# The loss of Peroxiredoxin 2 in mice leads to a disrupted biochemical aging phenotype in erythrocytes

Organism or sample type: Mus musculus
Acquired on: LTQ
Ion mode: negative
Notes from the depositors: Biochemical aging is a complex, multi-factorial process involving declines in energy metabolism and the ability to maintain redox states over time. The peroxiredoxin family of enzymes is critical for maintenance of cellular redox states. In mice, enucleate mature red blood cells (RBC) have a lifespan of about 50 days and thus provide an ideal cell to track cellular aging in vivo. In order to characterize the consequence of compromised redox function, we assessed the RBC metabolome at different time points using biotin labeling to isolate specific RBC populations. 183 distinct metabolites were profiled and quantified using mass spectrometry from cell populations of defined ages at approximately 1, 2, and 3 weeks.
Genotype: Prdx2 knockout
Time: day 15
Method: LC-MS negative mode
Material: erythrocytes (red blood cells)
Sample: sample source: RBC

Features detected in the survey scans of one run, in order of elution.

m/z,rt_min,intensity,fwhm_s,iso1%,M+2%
328.9,0.08,1.2e3,12,-,-
286.5,0.13,1.1e3,6,-,-
258.6,0.13,1.1e3,6,-,-
327.0,0.20,1.0e3,4,36,-
222.2,0.25,1.7e3,13,-,-
264.2,0.26,9.7e2,3,-,-
332.8,0.26,9.6e2,5,-,-
293.2,0.26,9.6e2,2,-,-
300.6,0.29,1.4e3,5,-,-
295.2,0.33,1.1e3,1,-,-
351.3,0.34,9.0e2,15,-,-
329.0,0.35,9.6e2,15,-,-
300.9,0.37,9.8e2,5,-,-
252.3,0.40,1.0e3,19,-,-
244.5,0.41,1.6e3,3,-,-
120.4,0.43,2.8e3,3,-,-
300.2,0.43,9.4e2,6,-,-
315.3,0.44,1.0e3,6,-,-
246.8,0.46,1.1e3,6,-,-
294.7,0.46,9.2e2,10,-,-
222.5,0.50,2.9e3,4,-,-
226.2,0.52,1.1e3,5,-,-
295.0,0.53,1.2e3,9,-,-
572.9,0.54,2.0e3,2,-,-
287.1,0.54,1.4e3,5,-,-
329.3,0.54,9.4e2,2,-,-
325.0,0.54,9.2e2,5,-,-
796.4,0.55,2.8e3,2,16,21
805.1,0.55,2.2e3,3,-,-
365.9,0.55,2.1e3,3,-,-
295.8,0.55,1.1e3,5,-,-
574.9,0.55,9.8e2,3,17,-
169.1,0.56,8.3e3,4,-,-
604.7,0.56,1.5e3,3,-,-
343.0,0.56,1.3e3,4,-,-
805.7,0.56,1.2e3,2,-,-
946.6,0.56,1.0e3,2,-,-
286.5,0.56,1.0e3,16,-,-
191.1,0.57,1.2e4,3,14,-
167.1,0.57,8.6e3,2,-,-
291.0,0.57,5.6e3,2,-,-
309.0,0.57,4.7e3,3,-,-
371.0,0.57,3.5e3,2,-,-
154.1,0.57,3.2e3,7,-,-
432.8,0.57,3.2e3,2,-,-
399.0,0.57,1.1e3,4,-,-
522.0,0.58,6.3e3,3,20,-
352.9,0.58,2.6e3,2,-,-
376.9,0.58,1.7e3,3,-,-
579.1,0.58,1.6e3,2,-,-
422.1,0.58,1.5e3,3,-,-
358.7,0.58,1.1e3,1,-,-
260.4,0.59,2.6e3,5,-,-
275.1,0.59,2.2e3,3,-,-
463.9,0.59,2.0e3,3,-,-
285.2,0.59,1.8e3,4,-,-
373.0,0.59,1.0e3,3,-,-
236.2,0.59,9.7e2,3,-,-
283.2,0.60,1.2e4,4,-,-
460.5,0.60,1.0e4,2,-,-
176.7,0.60,9.6e3,3,-,-
380.7,0.60,6.6e3,2,-,-
557.7,0.60,1.5e3,2,-,-
247.1,0.60,1.2e3,3,-,-
289.1,0.60,1.1e4,3,-,-
451.7,0.60,5.9e3,3,-,-
558.5,0.60,4.2e3,2,-,-
478.5,0.60,3.6e3,2,-,-
533.7,0.60,2.4e3,2,-,-
502.3,0.60,1.9e3,3,-,-
656.3,0.60,1.6e3,3,-,-
261.3,0.60,1.4e3,5,-,-
298.2,0.60,1.3e3,6,-,-
647.7,0.60,1.2e3,4,-,-
624.6,0.60,1.1e3,2,-,-
417.0,0.60,9.5e2,3,-,-
620.6,0.60,9.0e2,3,-,-
103.2,0.61,1.2e4,3,-,-
117.1,0.61,9.8e3,4,-,-
392.7,0.61,8.7e3,3,-,-
683.7,0.61,6.6e3,2,-,-
386.8,0.61,6.6e3,3,-,-
484.7,0.61,6.2e3,3,-,-
366.8,0.61,5.5e3,3,-,-
168.5,0.61,4.8e3,3,-,-
552.6,0.61,3.5e3,2,-,-
582.8,0.61,2.7e3,2,55,-
588.6,0.61,2.6e3,3,-,-
685.8,0.61,2.2e3,2,-,-
631.7,0.61,1.8e3,2,-,-
637.6,0.61,1.6e3,3,-,-
717.5,0.61,1.3e3,2,-,-
313.0,0.61,1.3e3,2,-,-
660.6,0.61,1.3e3,2,-,-
646.7,0.61,1.0e3,3,-,-
311.2,0.61,9.0e2,4,-,-
333.9,0.62,1.0e4,3,-,-
259.0,0.62,7.6e3,3,-,-
269.1,0.62,6.8e3,3,-,-
529.9,0.62,5.3e3,2,-,-
562.4,0.62,3.9e3,2,-,-
782.2,0.62,3.8e3,3,-,-
549.7,0.62,3.7e3,3,26,-
553.8,0.62,3.2e3,2,15,-
840.1,0.62,2.8e3,2,-,-
234.6,0.62,1.3e3,2,-,-
823.6,0.62,1.2e3,3,-,-
745.6,0.62,1.0e3,3,-,-
536.8,0.62,9.6e2,2,-,-
603.6,0.62,1.1e4,1,-,-
701.5,0.62,6.2e3,2,-,-
454.7,0.62,4.8e3,2,-,-
438.8,0.62,2.5e3,2,-,-
426.2,0.62,2.3e3,3,-,-
297.3,0.62,2.1e3,5,-,-
741.9,0.62,1.6e3,2,34,-
446.9,0.62,1.5e3,3,-,-
232.0,0.62,1.4e3,6,-,-
548.7,0.62,1.3e3,6,-,-
274.2,0.62,1.3e3,3,-,-
428.5,0.62,9.1e2,2,-,-
806.6,0.63,9.7e3,2,-,-
662.5,0.63,9.2e3,2,-,-
729.7,0.63,1.8e3,3,-,-
602.5,0.63,1.5e3,3,-,-
799.7,0.63,1.2e3,2,-,-
790.5,0.63,1.1e3,3,-,-
244.1,0.64,8.6e3,3,-,-
160.1,0.64,8.1e3,3,-,-
369.9,0.64,5.8e3,2,-,-
288.0,0.64,2.0e3,5,-,-
627.1,0.64,1.8e3,3,-,-
293.7,0.64,6.4e3,2,-,-
267.1,0.64,6.2e3,2,-,-
347.1,0.64,5.0e3,1,26,-
238.0,0.64,4.5e3,3,-,-
170.0,0.64,4.1e3,3,-,-
322.1,0.64,3.0e3,2,-,-
671.8,0.64,2.0e3,3,-,-
235.2,0.64,1.9e3,3,-,-
808.8,0.64,1.8e3,2,-,-
263.2,0.64,1.5e3,3,-,-
182.0,0.65,9.1e3,2,-,-
167.9,0.65,7.5e3,2,-,-
358.3,0.65,6.3e3,3,-,-
128.2,0.65,4.3e3,3,-,-
114.1,0.65,3.5e3,2,-,-
295.6,0.65,3.5e3,1,-,-
730.9,0.65,9.6e2,3,-,-
380.9,0.66,1.1e4,3,-,-
327.1,0.66,1.1e4,3,-,-
487.1,0.66,8.2e3,2,-,-
566.1,0.66,5.8e3,3,50,-
379.7,0.66,5.6e3,3,-,-
299.1,0.66,4.5e3,2,-,-
343.9,0.66,4.1e3,3,-,-
568.2,0.66,2.6e3,2,-,-
443.1,0.66,2.2e3,2,-,-
588.7,0.66,2.0e3,2,-,-
409.6,0.67,1.2e4,4,-,-
336.8,0.67,1.2e4,2,-,-
586.9,0.67,1.1e4,3,-,-
208.9,0.67,1.0e4,2,-,-
239.0,0.67,9.3e3,2,-,-
282.0,0.67,8.5e3,1,-,-
153.1,0.67,7.8e3,1,-,-
669.5,0.68,1.2e4,4,-,-
310.7,0.68,1.1e4,2,-,-
272.9,0.68,1.1e4,4,-,-
376.6,0.68,1.0e4,1,-,-
294.6,0.68,9.9e3,1,-,-
536.6,0.68,9.6e3,6,-,-
314.9,0.68,7.2e3,1,-,-
666.4,0.68,1.2e4,5,-,-
685.3,0.68,1.2e4,5,-,-
351.9,0.68,1.2e4,4,-,-
608.5,0.68,1.2e4,5,-,-
773.7,0.68,1.2e4,3,-,-
457.6,0.68,1.2e4,5,-,-
542.6,0.68,1.2e4,4,-,-
127.2,0.68,1.1e4,6,-,-
788.2,0.68,1.0e4,4,-,-
557.9,0.68,9.9e3,5,-,-
175.0,0.68,7.2e3,2,-,-
250.1,0.68,6.5e3,6,-,-
923.1,0.69,1.2e4,4,-,-
624.6,0.69,1.2e4,5,-,-
888.1,0.69,1.2e4,4,-,-
545.2,0.69,1.2e4,2,-,-
583.6,0.69,1.2e4,3,-,-
682.7,0.69,1.1e4,3,-,-
189.1,0.69,1.1e4,4,-,-
664.2,0.69,1.0e4,3,-,-
803.0,0.69,1.0e4,5,76,-
499.1,0.69,1.0e4,3,-,-
647.2,0.69,9.9e3,3,-,-
667.4,0.69,9.7e3,4,-,-
719.6,0.69,9.6e3,3,-,-
703.4,0.69,9.4e3,4,-,-
108.1,0.69,9.0e3,52,-,-
131.2,0.69,8.8e3,18,-,-
744.9,0.69,8.6e3,3,-,-
705.1,0.69,8.6e3,4,-,-
362.8,0.69,8.5e3,2,-,-
789.8,0.69,7.7e3,3,-,-
630.0,0.69,7.7e3,4,-,-
835.5,0.69,6.9e3,4,-,-
752.0,0.69,6.7e3,3,-,-
325.8,0.69,6.6e3,5,-,-
650.7,0.69,5.3e3,2,-,-
741.5,0.70,1.2e4,2,-,-
584.0,0.70,1.2e4,5,-,-
522.7,0.70,1.1e4,4,-,-
704.2,0.70,1.1e4,2,-,-
560.7,0.70,1.1e4,3,-,-
822.7,0.70,1.1e4,4,-,-
775.0,0.70,1.1e4,5,76,-
856.6,0.70,9.6e3,4,-,-
726.7,0.70,9.5e3,3,-,-
887.0,0.70,9.0e3,3,-,-
711.6,0.70,8.7e3,3,-,-
116.2,0.70,8.2e3,6,-,-
753.5,0.70,7.6e3,6,-,-
258.9,0.70,7.4e3,4,-,-
281.2,0.70,7.2e3,4,-,-
824.2,0.71,1.2e4,4,-,-
618.9,0.71,1.2e4,6,-,-
804.0,0.71,1.2e4,3,67,-
615.8,0.71,1.2e4,3,-,-
815.0,0.71,1.2e4,3,-,-
770.5,0.71,1.2e4,4,-,-
802.1,0.71,1.1e4,3,-,-
784.6,0.71,1.1e4,3,-,-
865.0,0.71,1.1e4,4,-,-
755.7,0.71,1.0e4,4,-,-
218.2,0.71,1.0e4,5,-,-
751.4,0.71,1.0e4,3,-,-
759.6,0.71,9.4e3,4,-,-
658.8,0.71,8.8e3,5,-,-
843.9,0.71,8.5e3,3,-,-
740.3,0.71,8.0e3,3,-,-
247.9,0.71,7.6e3,3,-,-
573.3,0.71,1.2e4,3,-,-
367.7,0.71,1.2e4,5,-,-
623.0,0.71,1.2e4,5,-,-
584.7,0.71,1.2e4,5,-,-
713.5,0.71,1.2e4,4,52,-
546.5,0.71,1.2e4,4,-,-
562.7,0.71,1.1e4,2,-,-
652.1,0.71,1.0e4,3,-,-
765.9,0.71,1.0e4,4,-,-
661.4,0.71,1.0e4,2,-,-
168.1,0.71,9.3e3,3,-,-
718.9,0.71,9.0e3,4,-,-
497.0,0.71,8.9e3,3,-,-
762.0,0.71,8.2e3,6,-,-
747.1,0.71,8.2e3,3,-,-
768.9,0.71,7.4e3,2,-,-
724.2,0.71,7.0e3,4,-,-
692.8,0.71,6.6e3,3,-,-
656.1,0.72,1.1e4,2,-,-
208.1,0.72,1.1e4,3,-,-
117.2,0.72,9.9e3,25,-,-
720.9,0.72,9.9e3,3,-,-
873.9,0.72,8.6e3,3,-,-
174.2,0.72,8.6e3,3,-,-
139.1,0.72,8.2e3,3,-,-
812.5,0.72,7.4e3,2,-,-
842.1,0.72,7.4e3,5,-,-
283.5,0.73,1.2e4,4,-,-
362.4,0.73,9.4e3,2,-,-
482.1,0.73,9.3e3,2,-,-
277.2,0.73,8.6e3,5,-,-
840.5,0.73,8.5e3,3,-,-
760.8,0.73,8.5e3,2,-,-
659.8,0.73,8.4e3,1,-,-
128.3,0.73,7.7e3,2,-,-
262.0,0.73,7.5e3,3,-,-
691.3,0.73,6.7e3,5,-,-
234.3,0.73,6.2e3,2,-,-
642.0,0.73,5.7e3,3,-,-
257.2,0.73,4.4e3,3,-,-
443.4,0.74,7.8e3,2,-,-
216.1,0.74,3.0e3,2,-,-
104.2,0.75,5.3e3,17,-,-
177.1,0.75,5.1e3,5,-,-
200.5,0.75,4.6e3,3,-,-
100.2,0.75,4.5e3,18,-,-
459.9,0.75,2.8e3,2,43,-
421.0,0.75,2.4e3,2,-,-
249.1,0.76,9.1e3,2,-,-
148.2,0.76,7.7e3,12,-,-
321.2,0.76,4.6e3,2,-,-
440.0,0.76,1.4e3,2,-,-
398.9,0.76,1.3e3,3,-,-
377.1,0.76,7.1e3,2,21,-
343.3,0.76,4.8e3,3,-,-
211.0,0.76,3.5e3,6,-,-
342.0,0.76,3.4e3,3,-,-
602.9,0.76,1.2e3,3,-,-
500.3,0.76,1.2e3,4,-,-
402.6,0.76,9.0e2,3,-,-
154.1,0.77,1.1e4,3,-,-
661.8,0.77,5.5e3,2,-,-
341.0,0.77,3.3e3,3,-,-
198.2,0.77,3.2e3,4,-,-
176.1,0.77,2.1e3,5,-,-
422.9,0.77,1.4e3,2,-,-
383.2,0.77,1.3e3,2,-,-
403.7,0.77,1.3e3,2,-,-
815.0,0.77,9.5e2,4,-,-
416.7,0.78,9.0e3,3,-,-
612.8,0.78,5.2e3,3,-,-
337.9,0.78,4.7e3,2,33,-
345.0,0.78,4.1e3,2,-,-
304.0,0.78,3.1e3,3,-,-
217.0,0.78,3.0e3,2,-,-
191.2,0.78,2.1e3,3,-,-
279.3,0.78,1.9e3,7,-,-
192.1,0.78,1.6e3,7,-,-
502.0,0.78,1.6e3,2,-,-
362.2,0.78,9.2e2,4,-,-
114.2,0.79,5.5e3,3,-,-
285.5,0.79,3.6e3,6,-,-
381.6,0.79,2.5e3,3,-,-
313.2,0.79,1.4e3,2,-,-
236.2,0.79,1.4e3,3,-,-
254.5,0.79,8.4e3,7,-,-
142.2,0.79,2.1e3,24,-,-
429.3,0.79,1.8e3,3,-,-
452.0,0.79,9.7e2,5,-,-
383.9,0.80,2.5e3,3,-,-
532.8,0.80,1.5e3,2,-,-
693.1,0.80,1.0e3,3,-,-
216.3,0.81,2.3e3,3,-,-
446.8,0.81,1.7e3,1,-,-
235.1,0.81,1.1e3,7,-,-
291.5,0.81,1.0e3,2,-,-
314.4,0.81,9.8e2,2,-,-
331.2,0.82,1.2e3,3,-,-
250.5,0.82,1.5e3,6,-,-
312.0,0.82,1.4e3,4,-,-
311.2,0.82,1.2e3,8,-,-
228.1,0.83,1.1e4,3,-,-
251.2,0.83,9.6e2,4,-,-
271.2,0.84,2.2e3,5,-,-
350.1,0.84,1.5e3,2,-,-
237.2,0.84,1.4e3,3,-,-
300.5,0.84,1.3e3,3,-,-
248.1,0.84,9.7e2,12,-,-
282.4,0.85,1.5e3,4,-,-
524.2,0.85,1.2e3,5,-,-
332.7,0.85,1.1e3,5,-,-
303.0,0.85,1.0e3,5,-,-
342.2,0.85,9.2e2,2,-,-
111.2,0.85,1.9e3,5,-,-
110.2,0.85,1.5e3,14,-,-
140.1,0.86,2.6e3,20,-,-
341.0,0.87,1.5e3,3,-,-
266.4,0.87,1.3e3,13,-,-
380.2,0.88,1.1e3,4,-,-
326.1,0.89,1.5e3,3,-,-
310.2,0.90,2.0e3,3,-,-
558.1,0.90,1.6e3,3,47,21
321.2,0.90,1.6e3,4,-,-
643.1,0.91,2.2e3,2,33,-
373.2,0.91,1.0e3,3,-,-
329.4,0.92,1.4e3,12,-,-
482.4,0.92,1.2e3,5,-,-
313.4,0.92,9.7e2,2,-,-
260.1,0.94,1.1e3,8,-,-
543.8,0.94,2.7e3,5,31,-
263.9,0.95,8.2e3,3,20,-
202.1,0.95,1.4e3,7,-,-
301.1,0.95,1.1e3,4,-,-
250.2,0.95,1.0e3,12,-,-
302.6,0.95,9.9e2,4,-,-
315.7,0.95,9.0e2,3,-,-
245.7,0.96,1.4e3,4,-,-
536.2,0.96,1.0e3,2,31,-
224.1,0.97,2.9e3,3,-,-
344.3,0.97,1.7e3,9,-,-
261.0,0.97,1.7e3,12,-,-
338.7,0.97,9.1e2,5,-,-
226.0,0.98,1.1e3,12,-,-
251.2,0.98,9.7e2,6,-,-
487.0,0.99,1.3e3,3,-,-
296.2,0.99,1.0e3,6,-,-
246.6,1.00,1.3e3,2,-,-
382.4,1.00,1.1e3,3,-,-
325.2,1.00,9.0e2,3,-,-
127.1,1.01,7.8e3,5,-,-
144.3,1.01,5.7e3,4,-,-
360.2,1.01,9.4e2,5,-,-
111.3,1.02,2.6e3,5,-,-
314.9,1.02,1.2e3,3,-,-
339.6,1.02,1.0e3,4,-,-
247.1,1.03,1.4e3,7,-,-
234.2,1.03,1.1e3,8,-,-
245.0,1.04,7.0e3,3,-,-
